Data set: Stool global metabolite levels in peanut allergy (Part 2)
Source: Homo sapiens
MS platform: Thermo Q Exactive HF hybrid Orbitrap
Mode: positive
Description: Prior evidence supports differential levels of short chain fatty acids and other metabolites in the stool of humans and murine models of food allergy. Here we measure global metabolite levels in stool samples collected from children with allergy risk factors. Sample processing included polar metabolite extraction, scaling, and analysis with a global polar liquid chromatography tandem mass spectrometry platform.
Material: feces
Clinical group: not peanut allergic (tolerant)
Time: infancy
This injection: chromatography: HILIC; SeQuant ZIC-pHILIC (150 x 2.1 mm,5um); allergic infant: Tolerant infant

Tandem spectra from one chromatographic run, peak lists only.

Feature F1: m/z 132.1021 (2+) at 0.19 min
BEGIN PEAKS
69.071(25)
79.862(25)
79.881(35)
83.391(27)
86.097(1000)
87.220(27)
87.226(31)
87.270(25)
95.728(24)
132.102(75)
END PEAKS

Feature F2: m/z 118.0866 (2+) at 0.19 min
BEGIN PEAKS
55.055(293)
56.050(117)
59.050(35)
72.082(1000)
83.050(42)
100.076(102)
101.060(333)
107.884(27)
118.087(163)
121.791(26)
END PEAKS

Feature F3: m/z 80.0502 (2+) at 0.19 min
BEGIN PEAKS
53.040(12)
80.050(1000)
END PEAKS

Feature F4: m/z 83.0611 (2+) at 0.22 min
BEGIN PEAKS
58.937(41)
64.415(37)
64.798(31)
70.697(37)
79.617(41)
79.919(35)
83.061(1000)
86.363(34)
87.042(38)
91.335(36)
END PEAKS

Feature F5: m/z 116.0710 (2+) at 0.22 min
BEGIN PEAKS
70.066(1000)
76.002(12)
77.947(11)
79.328(11)
79.354(12)
79.426(12)
82.893(13)
86.790(17)
86.876(12)
116.071(287)
END PEAKS

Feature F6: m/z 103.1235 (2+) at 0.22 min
BEGIN PEAKS
54.128(16)
69.071(67)
76.059(19)
79.404(23)
79.445(17)
79.451(16)
82.969(19)
86.097(1000)
86.366(18)
86.786(25)
END PEAKS

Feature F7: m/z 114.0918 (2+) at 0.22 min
BEGIN PEAKS
55.055(14)
69.071(64)
72.927(10)
79.055(61)
79.405(11)
79.474(10)
79.479(10)
96.081(41)
97.065(16)
114.092(1000)
END PEAKS

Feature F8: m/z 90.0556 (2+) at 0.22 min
BEGIN PEAKS
70.066(55)
70.699(22)
72.082(1000)
73.066(20)
73.566(15)
73.609(15)
76.864(17)
83.168(14)
83.707(20)
90.056(66)
END PEAKS

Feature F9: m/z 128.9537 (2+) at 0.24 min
BEGIN PEAKS
56.780(20)
62.983(230)
73.376(21)
76.417(25)
77.949(32)
79.895(23)
79.915(22)
83.251(22)
83.485(25)
128.954(1000)
END PEAKS

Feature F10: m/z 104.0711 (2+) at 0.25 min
BEGIN PEAKS
58.066(618)
58.939(96)
69.034(232)
79.473(79)
79.529(88)
83.043(85)
86.061(349)
87.045(1000)
87.100(427)
104.071(228)
END PEAKS

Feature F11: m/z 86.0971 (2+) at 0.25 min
BEGIN PEAKS
58.941(10)
69.034(16)
69.071(74)
73.003(8)
73.229(8)
79.427(9)
82.875(10)
86.097(1000)
96.232(10)
END PEAKS

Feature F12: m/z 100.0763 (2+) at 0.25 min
BEGIN PEAKS
55.055(80)
56.050(120)
72.082(15)
76.186(14)
79.535(16)
82.066(50)
83.050(16)
83.086(111)
86.897(15)
100.076(1000)
END PEAKS

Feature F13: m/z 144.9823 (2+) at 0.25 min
BEGIN PEAKS
62.930(591)
80.257(38)
83.915(42)
86.097(141)
87.642(39)
87.715(39)
107.889(39)
121.967(1000)
128.108(174)
144.982(216)
END PEAKS

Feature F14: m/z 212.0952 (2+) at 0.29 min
BEGIN PEAKS
58.066(49)
59.050(11)
70.066(14)
72.082(45)
90.092(16)
123.012(37)
138.583(13)
168.068(12)
195.113(38)
212.095(1000)
END PEAKS

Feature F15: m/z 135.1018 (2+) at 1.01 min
BEGIN PEAKS
54.127(187)
59.856(196)
73.066(1000)
77.265(218)
79.549(177)
83.042(191)
96.228(183)
99.175(174)
107.879(215)
122.761(186)
END PEAKS

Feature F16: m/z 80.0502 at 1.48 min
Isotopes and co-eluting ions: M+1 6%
BEGIN PEAKS
53.039(14)
80.050(1000)
END PEAKS

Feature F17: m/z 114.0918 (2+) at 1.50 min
BEGIN PEAKS
68.050(14)
69.071(59)
78.543(11)
79.055(74)
85.900(11)
96.082(46)
97.065(12)
107.877(16)
114.092(1000)
131.756(11)
END PEAKS

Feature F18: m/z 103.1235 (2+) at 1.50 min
BEGIN PEAKS
58.935(16)
69.071(67)
79.013(27)
82.566(27)
82.583(19)
86.097(1000)
86.163(17)
86.381(17)
99.487(18)
107.877(19)
END PEAKS

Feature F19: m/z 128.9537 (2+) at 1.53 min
BEGIN PEAKS
62.983(252)
77.941(17)
78.416(18)
81.911(16)
82.041(19)
89.968(16)
96.222(16)
107.878(23)
121.787(17)
128.954(1000)
END PEAKS

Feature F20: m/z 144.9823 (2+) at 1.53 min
BEGIN PEAKS
58.936(32)
62.930(418)
86.097(27)
103.956(35)
107.877(29)
121.967(1000)
131.112(39)
138.559(25)
144.983(99)
152.928(34)
END PEAKS

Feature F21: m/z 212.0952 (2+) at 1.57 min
BEGIN PEAKS
58.066(54)
72.082(37)
79.246(6)
79.278(7)
86.653(7)
88.076(15)
90.092(37)
107.876(6)
123.011(34)
212.095(1000)
END PEAKS

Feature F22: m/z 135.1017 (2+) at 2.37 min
BEGIN PEAKS
70.700(174)
73.066(1000)
78.922(166)
82.469(197)
82.537(160)
86.257(231)
96.228(150)
107.886(154)
115.667(148)
121.790(170)
END PEAKS

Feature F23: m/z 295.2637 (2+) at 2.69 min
BEGIN PEAKS
55.055(585)
67.055(535)
69.071(619)
81.071(646)
83.086(456)
95.086(478)
245.227(908)
263.237(1000)
277.217(428)
295.263(444)
END PEAKS

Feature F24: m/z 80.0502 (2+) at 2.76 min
BEGIN PEAKS
53.039(15)
80.050(1000)
END PEAKS

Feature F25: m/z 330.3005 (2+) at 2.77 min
BEGIN PEAKS
55.055(345)
67.055(289)
69.071(381)
81.071(380)
83.086(253)
95.086(247)
97.102(257)
245.227(585)
263.237(1000)
295.263(736)
END PEAKS

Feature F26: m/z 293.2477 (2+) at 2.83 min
BEGIN PEAKS
55.055(222)
67.055(947)
79.055(347)
81.071(1000)
93.071(213)
95.086(766)
109.102(400)
123.117(322)
275.201(307)
293.248(747)
END PEAKS

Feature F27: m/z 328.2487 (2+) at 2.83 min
BEGIN PEAKS
55.055(156)
62.061(223)
67.055(249)
81.071(206)
95.086(150)
125.096(300)
133.101(143)
275.201(260)
279.232(167)
293.212(1000)
END PEAKS

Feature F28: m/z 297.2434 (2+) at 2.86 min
BEGIN PEAKS
55.055(497)
57.071(328)
69.071(502)
81.071(421)
83.086(367)
95.086(433)
97.102(349)
135.117(417)
247.242(952)
265.253(1000)
END PEAKS

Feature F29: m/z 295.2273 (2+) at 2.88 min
BEGIN PEAKS
55.055(459)
67.055(532)
69.071(434)
81.071(622)
95.086(466)
179.143(496)
245.227(585)
263.237(680)
277.216(1000)
295.225(343)
END PEAKS

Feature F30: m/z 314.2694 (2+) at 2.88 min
BEGIN PEAKS
55.055(175)
67.055(282)
81.071(401)
86.097(701)
95.086(286)
109.101(193)
132.102(619)
261.221(162)
279.232(1000)
297.243(420)
END PEAKS

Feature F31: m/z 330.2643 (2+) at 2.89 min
BEGIN PEAKS
55.055(546)
67.055(712)
69.071(443)
81.071(701)
95.086(490)
245.226(562)
263.237(973)
277.216(1000)
295.227(993)
295.264(719)
END PEAKS

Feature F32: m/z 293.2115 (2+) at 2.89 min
BEGIN PEAKS
55.055(55)
67.055(224)
79.055(106)
81.071(221)
95.086(171)
109.102(88)
121.065(62)
123.117(59)
275.201(97)
293.212(1000)
END PEAKS

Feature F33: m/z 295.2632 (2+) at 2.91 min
BEGIN PEAKS
55.055(418)
67.055(520)
69.071(364)
79.055(322)
81.071(534)
95.086(427)
179.143(418)
245.226(488)
263.237(573)
277.216(1000)
END PEAKS

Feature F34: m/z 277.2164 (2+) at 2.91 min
BEGIN PEAKS
67.055(143)
79.055(180)
81.071(170)
91.055(146)
93.070(179)
107.086(110)
121.101(121)
135.117(135)
179.143(118)
277.216(1000)
END PEAKS

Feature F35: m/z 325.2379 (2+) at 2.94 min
BEGIN PEAKS
55.055(237)
62.061(978)
67.055(346)
79.055(208)
81.071(283)
91.055(171)
95.086(193)
275.201(318)
293.211(1000)
307.228(390)
END PEAKS

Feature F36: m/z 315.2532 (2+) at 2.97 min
BEGIN PEAKS
55.055(367)
67.055(584)
69.071(408)
81.071(693)
95.086(642)
109.102(403)
247.242(437)
265.253(563)
279.232(1000)
297.279(788)
END PEAKS

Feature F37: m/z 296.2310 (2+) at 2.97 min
BEGIN PEAKS
55.055(292)
67.055(409)
69.071(260)
81.071(361)
95.086(284)
180.146(248)
246.230(338)
264.240(485)
278.219(1000)
296.228(386)
END PEAKS

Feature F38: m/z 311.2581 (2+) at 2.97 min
BEGIN PEAKS
55.055(125)
67.055(216)
79.055(135)
81.071(215)
95.086(150)
109.101(95)
125.096(129)
275.200(208)
279.232(206)
293.211(1000)
END PEAKS

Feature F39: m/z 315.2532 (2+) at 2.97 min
BEGIN PEAKS
55.055(365)
67.055(625)
69.071(336)
81.071(722)
95.086(591)
109.102(361)
247.242(458)
265.253(509)
279.232(1000)
297.279(646)
END PEAKS

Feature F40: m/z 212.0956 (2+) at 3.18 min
BEGIN PEAKS
58.066(45)
72.082(37)
74.896(9)
88.076(9)
90.092(32)
107.878(9)
123.011(37)
148.121(10)
168.069(12)
212.095(1000)
END PEAKS

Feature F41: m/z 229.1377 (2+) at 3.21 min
BEGIN PEAKS
55.055(150)
67.055(197)
81.071(288)
83.086(149)
88.076(1000)
91.055(163)
123.117(179)
130.032(222)
147.117(467)
165.128(307)
END PEAKS

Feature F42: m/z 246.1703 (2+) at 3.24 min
BEGIN PEAKS
67.055(27)
81.071(100)
91.055(33)
95.050(28)
147.117(113)
165.128(95)
193.123(26)
211.134(92)
214.145(26)
229.144(1000)
END PEAKS

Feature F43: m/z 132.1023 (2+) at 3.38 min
BEGIN PEAKS
69.071(57)
71.759(23)
77.949(21)
78.138(53)
81.650(23)
85.374(21)
85.405(23)
86.097(1000)
93.737(22)
132.102(30)
END PEAKS

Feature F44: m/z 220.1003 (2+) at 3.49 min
BEGIN PEAKS
56.050(204)
61.012(181)
71.050(101)
104.053(583)
126.092(52)
133.032(188)
150.058(1000)
172.097(320)
174.095(126)
220.100(41)
END PEAKS

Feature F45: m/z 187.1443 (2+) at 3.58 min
BEGIN PEAKS
60.045(42)
62.061(49)
69.071(97)
72.082(75)
86.097(785)
114.091(116)
128.107(652)
131.118(150)
145.134(1000)
187.144(762)
END PEAKS

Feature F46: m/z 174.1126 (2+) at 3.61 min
BEGIN PEAKS
55.055(44)
57.034(60)
58.066(255)
71.050(95)
72.082(735)
86.097(1000)
104.071(353)
118.087(326)
128.107(728)
132.102(393)
END PEAKS

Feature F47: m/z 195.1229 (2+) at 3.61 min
BEGIN PEAKS
70.066(158)
89.060(1000)
93.071(16)
98.061(98)
107.071(70)
133.086(345)
139.124(42)
151.097(45)
167.118(45)
177.113(34)
END PEAKS

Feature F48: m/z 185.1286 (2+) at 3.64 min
BEGIN PEAKS
70.066(67)
98.061(350)
100.076(48)
107.086(23)
125.108(312)
126.092(1000)
143.118(188)
149.043(86)
167.054(203)
185.129(540)
END PEAKS

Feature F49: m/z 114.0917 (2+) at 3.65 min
BEGIN PEAKS
55.055(11)
68.050(7)
69.071(50)
70.066(15)
71.086(6)
79.055(62)
86.097(6)
96.081(48)
97.065(15)
114.092(1000)
END PEAKS

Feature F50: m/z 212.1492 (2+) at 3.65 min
BEGIN PEAKS
58.066(227)
72.081(159)
88.076(62)
89.060(591)
90.092(137)
107.071(80)
123.011(132)
133.086(383)
177.113(84)
195.123(1000)
END PEAKS

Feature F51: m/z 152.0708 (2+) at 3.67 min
BEGIN PEAKS
59.050(182)
65.039(46)
73.066(38)
92.050(68)
93.034(36)
110.060(1000)
117.091(26)
134.060(39)
135.102(33)
152.071(109)
END PEAKS

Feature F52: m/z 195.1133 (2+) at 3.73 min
BEGIN PEAKS
70.066(133)
89.060(1000)
98.060(80)
107.071(75)
133.086(326)
139.123(19)
151.097(49)
167.118(23)
177.113(39)
195.113(319)
END PEAKS

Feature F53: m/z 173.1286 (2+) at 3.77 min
BEGIN PEAKS
55.055(11)
60.045(30)
72.045(66)
72.082(400)
86.097(34)
113.108(79)
114.092(1000)
131.118(812)
155.118(27)
173.129(375)
END PEAKS

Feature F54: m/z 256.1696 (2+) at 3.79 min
BEGIN PEAKS
89.060(135)
133.086(117)
152.062(165)
165.070(161)
166.078(46)
167.086(1000)
177.112(15)
239.149(205)
END PEAKS

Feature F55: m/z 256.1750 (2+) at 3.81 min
BEGIN PEAKS
89.060(96)
112.051(11)
133.086(90)
152.062(166)
165.070(160)
166.078(40)
167.086(1000)
177.112(18)
239.149(177)
END PEAKS

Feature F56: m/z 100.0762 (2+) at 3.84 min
BEGIN PEAKS
55.055(16)
56.050(117)
70.066(8)
72.082(22)
82.066(35)
83.086(9)
100.076(1000)
END PEAKS

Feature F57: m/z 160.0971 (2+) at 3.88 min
BEGIN PEAKS
71.050(323)
72.082(22)
79.437(23)
86.823(25)
90.056(1000)
104.053(20)
114.092(32)
138.561(21)
142.087(33)
160.097(25)
END PEAKS

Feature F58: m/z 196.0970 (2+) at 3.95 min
BEGIN PEAKS
77.934(22)
89.060(66)
90.064(50)
91.055(388)
119.049(115)
134.090(19)
137.060(1000)
154.086(285)
179.071(42)
196.097(180)
END PEAKS

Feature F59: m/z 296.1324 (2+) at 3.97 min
BEGIN PEAKS
57.034(114)
75.045(54)
78.919(16)
85.029(105)
86.185(15)
113.024(81)
141.055(47)
169.049(54)
187.060(184)
261.097(1000)
END PEAKS

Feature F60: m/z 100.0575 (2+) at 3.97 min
BEGIN PEAKS
55.055(96)
56.050(1000)
72.082(112)
82.066(325)
END PEAKS

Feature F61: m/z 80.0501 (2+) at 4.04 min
BEGIN PEAKS
53.039(17)
80.050(1000)
END PEAKS

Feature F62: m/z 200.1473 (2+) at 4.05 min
BEGIN PEAKS
56.050(43)
57.054(17)
100.076(1000)
101.080(861)
END PEAKS

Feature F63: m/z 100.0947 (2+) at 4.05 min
BEGIN PEAKS
55.055(109)
56.050(1000)
72.082(122)
82.066(295)
END PEAKS

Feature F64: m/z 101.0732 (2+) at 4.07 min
BEGIN PEAKS
56.050(710)
56.059(140)
57.054(1000)
73.085(140)
83.069(473)
END PEAKS

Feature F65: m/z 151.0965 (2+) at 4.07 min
BEGIN PEAKS
79.059(16)
79.123(17)
86.365(23)
89.060(1000)
107.071(27)
121.788(17)
123.081(16)
133.086(19)
151.097(53)
153.649(22)
END PEAKS

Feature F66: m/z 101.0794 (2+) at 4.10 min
BEGIN PEAKS
56.050(57)
56.059(11)
57.054(89)
73.085(15)
83.069(40)
101.080(1000)
END PEAKS

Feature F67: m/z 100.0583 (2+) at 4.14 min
BEGIN PEAKS
55.055(107)
56.050(1000)
57.071(40)
72.081(109)
82.066(310)
END PEAKS

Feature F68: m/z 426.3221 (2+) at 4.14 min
BEGIN PEAKS
79.055(51)
95.086(49)
105.070(79)
119.086(62)
157.102(50)
337.253(70)
355.263(1000)
373.274(624)
391.284(109)
426.322(413)
END PEAKS

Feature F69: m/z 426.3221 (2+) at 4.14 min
BEGIN PEAKS
91.055(72)
93.071(61)
105.070(112)
119.086(68)
131.085(60)
337.252(69)
355.263(1000)
373.274(665)
391.284(91)
426.321(467)
END PEAKS

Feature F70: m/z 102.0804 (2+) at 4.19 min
BEGIN PEAKS
55.055(9)
56.050(126)
57.054(39)
58.057(27)
72.082(7)
76.119(9)
82.066(40)
83.032(9)
84.072(27)
102.081(1000)
END PEAKS

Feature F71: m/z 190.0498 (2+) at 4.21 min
BEGIN PEAKS
74.061(15)
89.039(52)
116.050(145)
116.071(15)
120.066(48)
144.066(51)
144.102(15)
162.055(714)
173.082(39)
190.050(1000)
END PEAKS

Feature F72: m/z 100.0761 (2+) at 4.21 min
BEGIN PEAKS
55.055(12)
56.050(134)
57.071(5)
72.082(16)
82.066(38)
100.076(1000)
END PEAKS

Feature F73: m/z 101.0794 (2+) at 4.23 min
BEGIN PEAKS
56.050(51)
56.058(10)
57.054(72)
73.085(10)
83.069(41)
101.080(1000)
END PEAKS

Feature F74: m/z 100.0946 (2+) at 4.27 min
BEGIN PEAKS
55.055(98)
56.050(1000)
72.081(111)
82.066(337)
END PEAKS

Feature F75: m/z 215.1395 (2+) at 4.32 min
BEGIN PEAKS
55.055(94)
70.066(262)
72.082(541)
79.471(16)
86.097(12)
100.032(12)
107.875(13)
116.071(1000)
128.107(14)
215.140(236)
END PEAKS

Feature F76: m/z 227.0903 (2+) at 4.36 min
BEGIN PEAKS
78.047(47)
79.055(30)
91.055(26)
106.042(28)
107.050(29)
123.044(83)
124.052(23)
167.070(1000)
177.055(104)
209.081(91)
END PEAKS

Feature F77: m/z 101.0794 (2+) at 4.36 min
BEGIN PEAKS
56.050(54)
56.058(9)
57.054(75)
73.085(12)
83.069(36)
101.080(1000)
END PEAKS

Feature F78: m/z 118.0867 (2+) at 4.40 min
BEGIN PEAKS
55.055(108)
58.066(1000)
72.045(51)
72.082(823)
76.076(548)
79.303(47)
83.006(53)
86.757(40)
100.076(724)
118.087(141)
END PEAKS

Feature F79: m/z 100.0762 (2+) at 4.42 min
BEGIN PEAKS
55.055(12)
56.050(123)
72.082(13)
82.066(39)
100.076(1000)
END PEAKS

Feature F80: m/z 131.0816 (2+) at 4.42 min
BEGIN PEAKS
70.030(27)
70.066(150)
88.076(1000)
114.055(33)
131.082(123)
END PEAKS

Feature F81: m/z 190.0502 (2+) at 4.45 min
BEGIN PEAKS
74.061(57)
89.039(70)
102.055(58)
116.050(168)
120.066(165)
144.066(47)
144.102(39)
162.055(842)
173.081(73)
190.050(1000)
END PEAKS

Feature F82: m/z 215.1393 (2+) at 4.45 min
BEGIN PEAKS
55.055(114)
70.066(284)
72.082(597)
78.739(12)
82.278(10)
116.071(1000)
215.139(261)
END PEAKS

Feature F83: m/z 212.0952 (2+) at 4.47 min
BEGIN PEAKS
58.066(57)
59.050(9)
72.082(43)
88.076(19)
90.092(32)
123.012(28)
212.095(1000)
END PEAKS

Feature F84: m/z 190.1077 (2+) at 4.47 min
BEGIN PEAKS
56.050(50)
74.061(97)
89.039(88)
102.055(121)
116.050(163)
120.066(270)
137.060(54)
144.066(71)
162.055(1000)
173.081(121)
END PEAKS

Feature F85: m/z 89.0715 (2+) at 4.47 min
BEGIN PEAKS
72.045(1000)
72.081(65)
78.614(11)
89.072(159)
END PEAKS

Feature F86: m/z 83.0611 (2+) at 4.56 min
BEGIN PEAKS
75.248(63)
75.270(70)
75.415(67)
77.938(79)
78.546(62)
78.636(69)
83.061(1000)
85.876(67)
85.882(65)
89.920(78)
END PEAKS

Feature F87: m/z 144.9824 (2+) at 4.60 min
BEGIN PEAKS
62.930(528)
79.351(16)
82.912(13)
82.918(17)
86.725(12)
86.731(26)
90.814(13)
103.956(56)
121.966(1000)
144.982(118)
END PEAKS

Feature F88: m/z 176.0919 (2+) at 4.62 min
BEGIN PEAKS
60.045(270)
72.045(542)
74.061(151)
90.056(234)
98.061(246)
99.045(341)
114.055(250)
116.071(1000)
132.066(467)
158.082(101)
END PEAKS

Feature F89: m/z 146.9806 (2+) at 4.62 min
BEGIN PEAKS
64.928(479)
78.549(19)
78.682(22)
91.055(33)
96.221(19)
105.954(25)
107.875(19)
119.050(60)
123.965(1000)
146.981(124)
END PEAKS

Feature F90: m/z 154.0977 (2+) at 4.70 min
BEGIN PEAKS
68.050(41)
83.061(35)
95.061(1000)
111.064(11)
112.087(223)
136.087(211)
154.098(545)
END PEAKS

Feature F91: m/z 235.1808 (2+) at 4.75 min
BEGIN PEAKS
58.066(46)
70.066(121)
81.046(20)
82.053(83)
83.061(49)
86.097(1000)
93.046(49)
110.072(275)
162.103(17)
235.180(449)
END PEAKS

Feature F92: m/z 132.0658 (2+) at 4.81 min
BEGIN PEAKS
58.935(63)
60.045(265)
72.045(1000)
78.308(63)
78.327(65)
81.780(62)
86.097(449)
90.056(631)
93.947(55)
93.966(60)
END PEAKS

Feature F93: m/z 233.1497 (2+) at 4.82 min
BEGIN PEAKS
69.071(27)
74.061(73)
85.393(16)
86.097(1000)
120.067(57)
121.789(16)
132.102(19)
187.145(21)
215.142(57)
233.150(129)
END PEAKS

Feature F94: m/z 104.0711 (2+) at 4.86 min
BEGIN PEAKS
54.128(69)
58.066(137)
61.011(67)
62.061(1000)
78.383(74)
78.629(65)
81.854(83)
86.061(510)
87.045(76)
104.071(138)
END PEAKS

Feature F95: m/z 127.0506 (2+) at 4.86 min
BEGIN PEAKS
54.035(40)
56.050(38)
78.745(10)
81.045(11)
82.029(48)
84.045(103)
90.113(10)
109.040(70)
110.024(235)
127.050(1000)
END PEAKS

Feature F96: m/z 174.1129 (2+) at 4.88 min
BEGIN PEAKS
56.050(29)
70.066(33)
71.073(22)
86.061(56)
100.076(317)
104.053(32)
110.097(65)
128.107(1000)
156.102(29)
174.113(252)
END PEAKS

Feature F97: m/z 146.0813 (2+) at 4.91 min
BEGIN PEAKS
57.035(257)
71.050(945)
76.040(1000)
77.938(246)
82.124(285)
85.972(245)
86.052(235)
86.360(239)
90.056(428)
107.872(293)
END PEAKS

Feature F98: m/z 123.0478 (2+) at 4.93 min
BEGIN PEAKS
59.050(41)
62.991(193)
65.007(73)
77.006(205)
78.704(23)
80.050(61)
86.070(19)
100.025(21)
105.037(1000)
123.048(179)
END PEAKS

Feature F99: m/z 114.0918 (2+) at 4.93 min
BEGIN PEAKS
55.055(52)
69.071(42)
72.045(17)
72.082(323)
77.940(16)
78.064(19)
79.055(66)
86.061(172)
96.081(51)
114.092(1000)
END PEAKS

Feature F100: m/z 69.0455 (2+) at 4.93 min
BEGIN PEAKS
69.046(1000)
END PEAKS
